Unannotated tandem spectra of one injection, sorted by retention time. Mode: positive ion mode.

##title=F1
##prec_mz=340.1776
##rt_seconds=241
MZ=161.0615; rel=100

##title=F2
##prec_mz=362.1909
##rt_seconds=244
MZ=362.1884; rel=100
MZ=362.6909; rel=26

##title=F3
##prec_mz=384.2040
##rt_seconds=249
MZ=140.0670; rel=10
MZ=227.1090; rel=11
MZ=384.2046; rel=100

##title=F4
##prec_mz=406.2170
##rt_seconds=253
MZ=225.1070; rel=10
MZ=246.1870; rel=23
MZ=361.9195; rel=9
MZ=406.2159; rel=100

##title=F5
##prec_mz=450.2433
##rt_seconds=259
MZ=89.0580; rel=3
MZ=133.0837; rel=3
MZ=447.2323; rel=2
MZ=447.7345; rel=3
MZ=448.2370; rel=2
MZ=450.2431; rel=100

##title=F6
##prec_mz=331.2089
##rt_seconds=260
MZ=136.0740; rel=3
MZ=227.1163; rel=4
MZ=228.0902; rel=2
MZ=238.0852; rel=3
MZ=240.0851; rel=3
MZ=255.1119; rel=26
MZ=256.1111; rel=4
MZ=329.1920; rel=5
MZ=331.2081; rel=100

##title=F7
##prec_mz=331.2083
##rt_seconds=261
MZ=197.0767; rel=3
MZ=210.0914; rel=4
MZ=212.0960; rel=4
MZ=227.1177; rel=10
MZ=240.0887; rel=6
MZ=255.1118; rel=28
MZ=256.1187; rel=4
MZ=266.2158; rel=2
MZ=283.1043; rel=4
MZ=329.1933; rel=12
MZ=331.2087; rel=100

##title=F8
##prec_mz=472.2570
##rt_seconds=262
MZ=89.0601; rel=3
MZ=133.0867; rel=3
MZ=290.2134; rel=3
MZ=307.9503; rel=2
MZ=469.2446; rel=3
MZ=469.7513; rel=2
MZ=470.2454; rel=3
MZ=472.2561; rel=100

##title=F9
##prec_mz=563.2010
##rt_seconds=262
MZ=90.9743; rel=1
MZ=345.1938; rel=2
MZ=491.2473; rel=1
MZ=527.2245; rel=12
MZ=528.2260; rel=2
MZ=529.2272; rel=2
MZ=530.2247; rel=1
MZ=563.2000; rel=100

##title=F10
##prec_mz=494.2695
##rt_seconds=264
MZ=89.0549; rel=1
MZ=133.0848; rel=2
MZ=177.1114; rel=1
MZ=218.0951; rel=1
MZ=271.1603; rel=1
MZ=332.2216; rel=1
MZ=453.1902; rel=1
MZ=454.1952; rel=1
MZ=455.1864; rel=2
MZ=456.1804; rel=1
MZ=491.1605; rel=23
MZ=491.2602; rel=3
MZ=491.7646; rel=2
MZ=492.1631; rel=7
MZ=492.2928; rel=4
MZ=494.2693; rel=100

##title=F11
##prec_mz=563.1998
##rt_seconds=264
MZ=389.2315; rel=7
MZ=491.2589; rel=4
MZ=494.2663; rel=5
MZ=527.2274; rel=8
MZ=563.1987; rel=100

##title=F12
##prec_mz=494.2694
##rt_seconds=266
MZ=89.0591; rel=7
MZ=133.0850; rel=6
MZ=142.9383; rel=4
MZ=177.1106; rel=5
MZ=262.1432; rel=4
MZ=332.2231; rel=16
MZ=365.1167; rel=4
MZ=417.2168; rel=5
MZ=455.1887; rel=4
MZ=491.1594; rel=100
MZ=492.1614; rel=20
MZ=492.2904; rel=6
MZ=494.2675; rel=40

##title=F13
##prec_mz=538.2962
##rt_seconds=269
MZ=89.0593; rel=2
MZ=133.0821; rel=1
MZ=142.9398; rel=1
MZ=177.1077; rel=1
MZ=535.2755; rel=1
MZ=536.2879; rel=1
MZ=538.2961; rel=100

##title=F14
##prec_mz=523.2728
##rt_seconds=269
MZ=89.0608; rel=5
MZ=133.0884; rel=9
MZ=163.0383; rel=5
MZ=177.1105; rel=6
MZ=523.2682; rel=100

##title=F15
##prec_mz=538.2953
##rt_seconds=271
MZ=89.0587; rel=3
MZ=142.9384; rel=4
MZ=250.1745; rel=3
MZ=535.7895; rel=6
MZ=536.2869; rel=3
MZ=538.2964; rel=100

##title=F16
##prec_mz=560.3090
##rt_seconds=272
MZ=89.0580; rel=2
MZ=133.0853; rel=1
MZ=144.0752; rel=2
MZ=166.0883; rel=1
MZ=177.1101; rel=2
MZ=199.0204; rel=1
MZ=277.0961; rel=1
MZ=349.9903; rel=1
MZ=369.1428; rel=1
MZ=387.2263; rel=2
MZ=557.3012; rel=2
MZ=557.8045; rel=1
MZ=560.3074; rel=100

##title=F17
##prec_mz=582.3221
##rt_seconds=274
MZ=144.0771; rel=2
MZ=579.3167; rel=2
MZ=579.8257; rel=2
MZ=582.3219; rel=100

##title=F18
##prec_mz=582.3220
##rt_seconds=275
MZ=124.0811; rel=7
MZ=133.0848; rel=5
MZ=582.3220; rel=100

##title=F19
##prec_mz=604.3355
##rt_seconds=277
MZ=89.0581; rel=2
MZ=133.0832; rel=2
MZ=136.9200; rel=2
MZ=164.9221; rel=2
MZ=299.1427; rel=3
MZ=601.3258; rel=4
MZ=604.3350; rel=100

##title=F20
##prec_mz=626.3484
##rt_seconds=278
MZ=89.0605; rel=2
MZ=133.0860; rel=3
MZ=177.1107; rel=2
MZ=325.1115; rel=1
MZ=394.9663; rel=2
MZ=413.9746; rel=2
MZ=414.9720; rel=2
MZ=456.9968; rel=2
MZ=458.9870; rel=2
MZ=475.9941; rel=2
MZ=477.9944; rel=2
MZ=478.9908; rel=2
MZ=540.0067; rel=2
MZ=541.0077; rel=8
MZ=542.0054; rel=4
MZ=622.0421; rel=2
MZ=622.9664; rel=2
MZ=623.0308; rel=70
MZ=623.3373; rel=2
MZ=624.0327; rel=19
MZ=624.3325; rel=2
MZ=626.3490; rel=100

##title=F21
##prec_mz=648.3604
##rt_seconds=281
MZ=133.0822; rel=3
MZ=166.0897; rel=3
MZ=470.9940; rel=3
MZ=645.3627; rel=2
MZ=648.3600; rel=100

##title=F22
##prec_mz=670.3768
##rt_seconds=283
MZ=82.9441; rel=3
MZ=175.0362; rel=3
MZ=622.0239; rel=8
MZ=667.3692; rel=4
MZ=670.3724; rel=100

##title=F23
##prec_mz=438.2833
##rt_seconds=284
MZ=272.1983; rel=6
MZ=274.2166; rel=47
MZ=275.2244; rel=8
MZ=292.2266; rel=16
MZ=420.2760; rel=5
MZ=436.2668; rel=6
MZ=438.2857; rel=100

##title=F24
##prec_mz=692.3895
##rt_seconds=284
MZ=133.0850; rel=5
MZ=692.3907; rel=100

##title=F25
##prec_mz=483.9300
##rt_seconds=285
MZ=144.0746; rel=26
MZ=164.9214; rel=16
MZ=453.2149; rel=14
MZ=481.9277; rel=39
MZ=482.2611; rel=15
MZ=483.9283; rel=100

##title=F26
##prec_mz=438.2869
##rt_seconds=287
MZ=220.9833; rel=4
MZ=274.2156; rel=52
MZ=275.2170; rel=11
MZ=292.2245; rel=15
MZ=293.2270; rel=4
MZ=436.2621; rel=5
MZ=438.2860; rel=100

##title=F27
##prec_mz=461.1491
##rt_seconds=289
MZ=112.9883; rel=8
MZ=245.0579; rel=4
MZ=285.0848; rel=5
MZ=297.1224; rel=17
MZ=301.0784; rel=4
MZ=303.0877; rel=6
MZ=323.0963; rel=15
MZ=341.1080; rel=38
MZ=342.1078; rel=5
MZ=343.1107; rel=4
MZ=359.1162; rel=9
MZ=379.1211; rel=5
MZ=397.1288; rel=9
MZ=415.1415; rel=100
MZ=416.1426; rel=14
MZ=417.1501; rel=6

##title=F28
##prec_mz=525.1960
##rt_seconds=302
MZ=136.9216; rel=12
MZ=164.9188; rel=16
MZ=172.9408; rel=9
MZ=195.9595; rel=15
MZ=213.9676; rel=5
MZ=216.8635; rel=6
MZ=234.8714; rel=6
MZ=253.1930; rel=6
MZ=345.1812; rel=8
MZ=363.1779; rel=9
MZ=407.1164; rel=20
MZ=425.1310; rel=42
MZ=443.1396; rel=100
MZ=461.1397; rel=5
MZ=504.2891; rel=5
MZ=523.2733; rel=7

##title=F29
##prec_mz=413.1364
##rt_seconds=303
MZ=97.0637; rel=3
MZ=133.0999; rel=3
MZ=142.9371; rel=100
MZ=143.9360; rel=2
MZ=144.9331; rel=8
MZ=145.0992; rel=3
MZ=147.1149; rel=3
MZ=159.1138; rel=3
MZ=183.1130; rel=3
MZ=186.1368; rel=2
MZ=187.1468; rel=3
MZ=197.1297; rel=11
MZ=211.1473; rel=3
MZ=213.1643; rel=9
MZ=253.1940; rel=17
MZ=254.2056; rel=3

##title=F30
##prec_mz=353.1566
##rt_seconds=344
MZ=93.0695; rel=5
MZ=105.0696; rel=11
MZ=107.0831; rel=5
MZ=119.0842; rel=8
MZ=133.1006; rel=15
MZ=145.1002; rel=15
MZ=159.1171; rel=7
MZ=173.1294; rel=5
MZ=183.1156; rel=6
MZ=185.1315; rel=9
MZ=187.1114; rel=7
MZ=197.1304; rel=6
MZ=199.1460; rel=8
MZ=201.1604; rel=5
MZ=211.1445; rel=9
MZ=213.1627; rel=10
MZ=227.1427; rel=8
MZ=254.2007; rel=6
MZ=273.1876; rel=6
MZ=332.2538; rel=5
MZ=351.1794; rel=7
MZ=353.1568; rel=100

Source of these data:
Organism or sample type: Homo sapiens
Instrument: maXis
Preparation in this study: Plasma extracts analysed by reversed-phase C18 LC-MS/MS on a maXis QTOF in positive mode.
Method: C18 reversed phase, positive mode, maXis QTOF
Material: blood plasma
Study: ONR - Human-Plasma - QTOF
Repository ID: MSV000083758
